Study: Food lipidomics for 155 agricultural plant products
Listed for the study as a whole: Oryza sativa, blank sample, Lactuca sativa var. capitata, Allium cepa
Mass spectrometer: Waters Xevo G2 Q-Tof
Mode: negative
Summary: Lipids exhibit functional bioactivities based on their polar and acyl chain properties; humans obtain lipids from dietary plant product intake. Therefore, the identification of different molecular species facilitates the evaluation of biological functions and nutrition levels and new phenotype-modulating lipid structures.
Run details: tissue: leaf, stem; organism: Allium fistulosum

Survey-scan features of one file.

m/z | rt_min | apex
485.278 | 10.42 | 2.0e2
937.535 | 10.43 | 2.6e2
181.935 | 10.43 | 2.3e2
123.058 | 10.43 | 2.3e2
195.809 | 10.44 | 4.2e2
142.879 | 10.45 | 4.1e2
320.715 | 10.45 | 3.5e2
694.463 | 10.45 | 1.8e2
696.478 | 10.45 | 3.5e2
146.877 | 10.45 | 1.9e2
197.814 | 10.45 | 4.1e2
951.522 | 10.46 | 3.9e2
286.753 | 10.46 | 2.3e2
672.458 | 10.46 | 3.0e2
199.804 | 10.46 | 2.4e2
101.931 | 10.47 | 2.7e2
695.467 | 10.47 | 7.0e2
144.882 | 10.47 | 4.6e2
357.888 | 10.47 | 2.3e2
485.282 | 10.47 | 2.1e2
187.944 | 10.47 | 2.0e2
672.472 | 10.48 | 3.6e2
197.806 | 10.48 | 5.3e2
673.482 | 10.48 | 4.6e2
697.489 | 10.48 | 4.4e2
691.435 | 10.48 | 3.8e2
324.710 | 10.49 | 2.8e2
318.717 | 10.49 | 1.8e2
697.477 | 10.49 | 4.9e2
939.541 | 10.49 | 2.4e2
670.446 | 10.50 | 5.9e2
159.980 | 10.50 | 2.6e2
136.052 | 10.50 | 2.4e2
195.814 | 10.50 | 4.9e2
142.882 | 10.50 | 3.8e2
123.055 | 10.50 | 2.7e2
156.895 | 10.50 | 2.3e2
281.923 | 10.51 | 4.0e2
221.838 | 10.51 | 2.2e2
124.052 | 10.52 | 2.3e2
197.809 | 10.53 | 7.0e2
144.878 | 10.53 | 2.4e2
320.714 | 10.54 | 5.7e2
134.035 | 10.54 | 3.9e2
199.803 | 10.55 | 2.6e2
127.051 | 10.55 | 3.3e2
670.455 | 10.55 | 3.4e2
199.807 | 10.55 | 2.5e2
219.848 | 10.56 | 4.3e2
320.719 | 10.56 | 3.4e2
187.941 | 10.56 | 3.2e2
101.936 | 10.56 | 2.9e2
696.461 | 10.57 | 4.5e2
101.930 | 10.57 | 3.0e2
672.461 | 10.57 | 2.6e2
148.050 | 10.57 | 2.0e2
110.042 | 10.58 | 2.0e2
693.438 | 10.58 | 5.4e2
691.445 | 10.58 | 3.3e2
938.529 | 10.59 | 2.7e2
123.057 | 10.59 | 3.1e2
144.880 | 10.60 | 5.6e2
219.845 | 10.60 | 2.8e2
142.885 | 10.60 | 4.1e2
673.477 | 10.60 | 4.1e2
187.938 | 10.60 | 3.2e2
324.712 | 10.60 | 2.2e2
428.630 | 10.60 | 2.1e2
694.456 | 10.61 | 2.5e2
106.039 | 10.61 | 2.5e2
937.529 | 10.62 | 4.2e2
670.460 | 10.62 | 3.8e2
124.050 | 10.62 | 2.2e2
110.036 | 10.63 | 2.4e2
187.944 | 10.63 | 3.8e2
257.821 | 10.63 | 2.0e2
113.001 | 10.63 | 1.9e2
697.479 | 10.64 | 4.2e2
139.006 | 10.65 | 2.9e2
127.050 | 10.65 | 2.6e2
144.924 | 10.65 | 2.0e2
672.468 | 10.65 | 4.0e2
134.036 | 10.65 | 2.7e2
159.975 | 10.65 | 2.1e2
231.932 | 10.65 | 1.9e2
320.717 | 10.66 | 4.2e2
696.458 | 10.66 | 2.9e2
221.844 | 10.66 | 2.2e2
195.813 | 10.67 | 3.1e2
146.963 | 10.67 | 1.9e2
695.466 | 10.67 | 7.2e2
182.835 | 10.68 | 2.0e2
199.803 | 10.69 | 4.4e2
692.432 | 10.69 | 3.4e2
937.524 | 10.69 | 2.1e2
322.709 | 10.70 | 4.5e2
201.957 | 10.70 | 2.6e2
124.050 | 10.70 | 2.6e2
123.053 | 10.71 | 2.3e2
699.491 | 10.71 | 1.8e2
693.467 | 10.72 | 5.6e2
485.280 | 10.72 | 3.4e2
698.487 | 10.72 | 2.2e2
142.886 | 10.73 | 4.8e2
134.035 | 10.74 | 3.0e2
146.967 | 10.74 | 2.4e2
137.037 | 10.74 | 2.0e2
139.003 | 10.75 | 2.9e2
195.813 | 10.77 | 6.5e2
320.717 | 10.77 | 3.2e2
142.883 | 10.77 | 3.7e2
187.938 | 10.77 | 2.7e2
162.839 | 10.77 | 1.9e2
693.450 | 10.77 | 4.0e2
199.803 | 10.78 | 2.8e2
124.048 | 10.78 | 2.2e2
671.459 | 10.78 | 6.7e2
106.040 | 10.79 | 3.6e2
144.882 | 10.79 | 5.2e2
146.966 | 10.79 | 4.4e2
937.528 | 10.79 | 2.4e2
696.481 | 10.79 | 3.3e2
130.038 | 10.79 | 1.8e2
197.809 | 10.80 | 4.3e2
138.017 | 10.80 | 2.3e2
324.714 | 10.81 | 2.7e2
953.530 | 10.81 | 2.1e2
219.840 | 10.81 | 4.6e2
691.436 | 10.82 | 3.2e2
670.457 | 10.82 | 3.4e2
671.470 | 10.83 | 6.7e2
120.056 | 10.83 | 2.4e2
182.839 | 10.83 | 1.9e2
322.713 | 10.84 | 5.8e2
144.886 | 10.84 | 3.5e2
696.470 | 10.84 | 3.2e2
324.711 | 10.84 | 2.6e2
146.965 | 10.85 | 3.0e2
939.540 | 10.85 | 2.5e2
255.825 | 10.85 | 2.4e2
127.051 | 10.86 | 1.8e2
937.539 | 10.87 | 3.1e2
123.055 | 10.87 | 2.2e2
672.471 | 10.88 | 3.9e2
195.811 | 10.89 | 5.0e2
670.459 | 10.89 | 4.3e2
780.449 | 10.89 | 1.9e2
318.711 | 10.90 | 3.3e2
106.040 | 10.90 | 2.6e2
696.473 | 10.90 | 2.9e2
171.945 | 10.90 | 2.9e2
122.034 | 10.90 | 2.1e2
697.474 | 10.91 | 4.0e2
691.434 | 10.91 | 3.7e2
696.479 | 10.91 | 3.1e2
671.466 | 10.91 | 7.1e2
672.460 | 10.92 | 2.9e2
201.954 | 10.92 | 2.2e2
144.883 | 10.93 | 5.0e2
119.947 | 10.93 | 3.6e2
219.848 | 10.93 | 2.8e2
123.057 | 10.94 | 2.4e2
134.033 | 10.94 | 3.7e2
692.440 | 10.94 | 2.7e2
137.035 | 10.95 | 2.4e2
121.028 | 10.96 | 3.0e2
699.505 | 10.96 | 2.4e2
121.039 | 10.96 | 2.1e2
322.718 | 10.97 | 4.5e2
197.810 | 10.97 | 5.1e2
162.839 | 10.97 | 2.4e2
695.477 | 10.98 | 5.1e2
669.435 | 10.98 | 6.0e2
123.053 | 10.98 | 3.5e2
195.811 | 10.99 | 4.8e2
324.721 | 10.99 | 2.0e2
693.458 | 10.99 | 4.8e2
322.713 | 11.00 | 5.0e2
320.712 | 11.00 | 3.5e2
134.896 | 11.00 | 2.0e2
123.057 | 11.01 | 2.2e2
692.437 | 11.01 | 3.3e2
219.847 | 11.01 | 3.2e2
696.477 | 11.01 | 3.1e2
106.039 | 11.02 | 2.1e2
101.934 | 11.02 | 2.1e2
134.034 | 11.02 | 1.8e2
673.467 | 11.02 | 3.3e2
146.967 | 11.02 | 2.4e2
288.754 | 11.02 | 2.2e2
127.051 | 11.02 | 2.0e2
696.463 | 11.03 | 3.5e2
142.882 | 11.04 | 3.2e2
112.999 | 11.04 | 2.5e2
286.755 | 11.04 | 2.7e2
187.944 | 11.05 | 1.9e2
123.053 | 11.06 | 3.4e2
938.520 | 11.06 | 2.1e2
219.843 | 11.07 | 4.0e2
693.455 | 11.07 | 3.9e2
